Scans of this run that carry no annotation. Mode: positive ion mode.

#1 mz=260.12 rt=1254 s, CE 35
98.02 100; 99.13 5; 140.07 4; 242.08 34; 243.24 4

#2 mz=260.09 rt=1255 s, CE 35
98.01 100; 99.01 5; 140.12 3; 242.12 33; 243.20 3

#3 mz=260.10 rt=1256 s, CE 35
98.00 100; 99.11 7; 140.04 3; 242.12 31; 243.20 3

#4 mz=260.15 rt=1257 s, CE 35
98.00 100; 99.08 5; 140.08 5; 242.13 34; 243.21 5

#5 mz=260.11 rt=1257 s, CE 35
98.00 100; 99.01 5; 140.20 3; 242.13 32; 243.14 5

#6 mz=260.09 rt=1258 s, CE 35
97.98 100; 99.05 5; 140.06 3; 242.10 28; 243.19 4

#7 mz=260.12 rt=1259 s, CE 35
97.98 100; 99.06 5; 140.11 4; 242.15 32; 243.24 4

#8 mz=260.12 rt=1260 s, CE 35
98.03 100; 99.07 5; 140.05 4; 242.10 32; 243.19 5

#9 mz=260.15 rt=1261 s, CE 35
97.98 100; 99.12 5; 140.14 3; 242.11 34; 243.10 5

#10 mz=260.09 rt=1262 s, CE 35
97.98 100; 99.12 6; 140.16 4; 242.09 37; 243.19 5

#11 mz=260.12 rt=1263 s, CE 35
97.95 100; 98.97 6; 140.14 3; 242.14 39; 243.21 4

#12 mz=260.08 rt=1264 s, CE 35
98.01 100; 99.01 6; 140.11 3; 242.14 34; 243.14 3

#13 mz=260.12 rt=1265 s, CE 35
98.02 100; 98.99 6; 140.07 2; 242.11 33; 243.17 5

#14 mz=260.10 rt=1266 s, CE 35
97.97 100; 99.03 5; 140.12 3; 242.24 31; 243.19 4

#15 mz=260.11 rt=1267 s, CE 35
97.97 100; 99.00 7; 140.03 3; 242.13 32; 243.21 4

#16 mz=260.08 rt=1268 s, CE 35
98.01 100; 99.09 5; 140.12 4; 242.14 36; 243.11 5

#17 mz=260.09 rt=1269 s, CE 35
98.01 100; 99.01 6; 140.11 3; 242.17 32; 243.19 4

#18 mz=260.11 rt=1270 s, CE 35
97.99 100; 99.11 5; 140.01 3; 242.14 32; 243.15 4

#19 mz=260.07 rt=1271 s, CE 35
97.99 100; 99.07 5; 140.06 3; 242.08 37; 243.12 4

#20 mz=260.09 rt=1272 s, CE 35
98.00 100; 99.11 6; 140.00 2; 242.08 34; 243.15 4

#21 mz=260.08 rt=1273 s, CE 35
97.97 100; 98.99 5; 140.09 4; 242.13 32; 243.10 4

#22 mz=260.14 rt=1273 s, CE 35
98.00 100; 99.07 5; 140.01 3; 242.13 32; 243.14 5

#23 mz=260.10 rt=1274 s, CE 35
98.02 100; 99.09 5; 140.10 2; 242.13 33; 243.20 4

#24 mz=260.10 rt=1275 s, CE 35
98.01 100; 99.11 5; 140.12 3; 242.08 33; 243.21 5

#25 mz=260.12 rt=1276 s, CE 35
98.00 100; 99.02 6; 140.06 3; 242.10 35; 243.19 3

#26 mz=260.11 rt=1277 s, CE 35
98.01 100; 99.10 7; 140.16 3; 242.10 34; 243.21 3

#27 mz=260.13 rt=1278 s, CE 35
98.03 100; 99.10 6; 140.01 3; 242.09 35; 243.17 3

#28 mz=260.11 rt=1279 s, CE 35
97.99 100; 99.02 6; 139.95 5; 242.17 33; 243.25 3

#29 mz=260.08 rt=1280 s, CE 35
98.01 100; 99.01 4; 139.95 3; 242.10 32; 243.16 3

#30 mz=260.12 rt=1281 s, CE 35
97.99 100; 99.09 6; 140.08 3; 242.11 31; 243.16 3

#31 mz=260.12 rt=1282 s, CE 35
98.01 100; 99.00 7; 140.01 3; 242.12 35; 243.19 4

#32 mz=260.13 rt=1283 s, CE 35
98.04 100; 99.09 5; 140.08 2; 242.13 31; 243.12 3

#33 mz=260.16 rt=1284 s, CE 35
97.99 100; 98.99 5; 140.03 3; 242.15 33; 243.19 3

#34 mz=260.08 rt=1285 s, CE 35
98.01 100; 99.07 6; 140.17 3; 242.08 33; 243.20 5

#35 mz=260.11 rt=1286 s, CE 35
97.99 100; 98.99 5; 140.16 3; 242.14 32; 243.21 4

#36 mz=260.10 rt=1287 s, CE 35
98.00 100; 99.13 5; 140.12 3; 242.08 33; 243.18 4

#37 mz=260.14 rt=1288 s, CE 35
98.00 100; 99.01 6; 140.00 3; 242.15 30; 243.18 4

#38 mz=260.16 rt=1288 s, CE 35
97.99 100; 99.00 5; 140.10 3; 242.13 32; 243.28 5

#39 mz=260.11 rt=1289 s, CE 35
97.99 100; 99.08 6; 140.04 3; 242.16 31; 243.25 4

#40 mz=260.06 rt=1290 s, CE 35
98.02 100; 99.13 5; 140.13 4; 242.10 34; 243.22 4

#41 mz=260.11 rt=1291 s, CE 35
98.02 100; 99.02 5; 140.08 2; 242.11 33; 243.21 6

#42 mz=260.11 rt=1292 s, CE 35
98.00 100; 99.00 4; 139.99 3; 242.16 32; 243.16 5

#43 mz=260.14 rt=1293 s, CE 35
98.00 100; 99.02 5; 140.03 3; 242.12 36; 243.24 6

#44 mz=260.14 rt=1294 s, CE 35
97.99 100; 98.98 6; 140.09 3; 242.10 33; 243.22 6

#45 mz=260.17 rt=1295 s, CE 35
97.99 100; 99.09 6; 140.12 3; 242.16 32; 243.17 5

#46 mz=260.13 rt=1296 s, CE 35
97.99 100; 99.11 4; 140.14 4; 242.14 34; 243.24 5

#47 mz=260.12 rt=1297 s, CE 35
97.96 100; 99.05 7; 140.01 3; 242.13 35; 243.21 5

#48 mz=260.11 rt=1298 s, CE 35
98.03 100; 99.11 6; 140.16 3; 242.11 32; 243.19 4

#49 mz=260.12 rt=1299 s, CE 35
97.98 100; 99.05 4; 140.13 3; 242.14 32; 243.24 8

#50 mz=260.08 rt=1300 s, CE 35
97.98 100; 99.05 6; 139.95 3; 242.12 30; 243.12 4

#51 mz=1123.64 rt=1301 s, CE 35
863.55 2; 994.58 7; 995.55 5; 1037.70 3; 1038.68 3; 1065.64 100; 1066.62 59; 1067.64 17; 1095.70 4; 1105.66 22; 1106.69 13; 1107.62 5

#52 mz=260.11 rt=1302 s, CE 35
98.01 100; 99.00 7; 140.09 3; 242.11 30; 243.13 3

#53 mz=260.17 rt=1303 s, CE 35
97.95 100; 99.00 6; 140.07 3; 242.11 33; 243.18 4

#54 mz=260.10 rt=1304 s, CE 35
97.99 100; 99.10 6; 140.15 3; 242.13 30; 243.26 5

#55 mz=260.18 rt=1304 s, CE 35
97.99 100; 98.98 5; 140.05 3; 242.15 34; 243.18 3

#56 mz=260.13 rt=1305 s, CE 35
97.99 100; 99.01 5; 140.01 4; 242.06 31; 243.12 4

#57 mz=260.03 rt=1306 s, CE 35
97.99 100; 99.07 5; 140.04 4; 242.12 33; 243.22 4

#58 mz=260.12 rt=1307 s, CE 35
97.94 100; 99.00 7; 139.99 3; 242.12 34; 243.25 4

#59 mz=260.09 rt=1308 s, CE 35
98.04 100; 99.08 6; 140.07 3; 242.15 37; 243.14 3

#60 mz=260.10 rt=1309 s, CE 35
97.99 100; 99.13 5; 140.13 3; 242.09 36; 243.12 5

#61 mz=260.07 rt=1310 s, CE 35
98.03 100; 99.11 5; 140.02 3; 242.11 30; 243.17 3

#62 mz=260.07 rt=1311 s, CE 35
97.98 100; 99.11 5; 140.14 2; 242.14 30; 243.28 5

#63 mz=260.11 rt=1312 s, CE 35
98.03 100; 99.15 6; 140.16 3; 242.15 30; 243.16 5

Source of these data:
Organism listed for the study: Lotus japonicus
Acquired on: LTQ-FT (Thermo Fisher Scientific)
Sample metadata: tissue: flower; organism: Lotus japonicus; ecotype: B-129
Study: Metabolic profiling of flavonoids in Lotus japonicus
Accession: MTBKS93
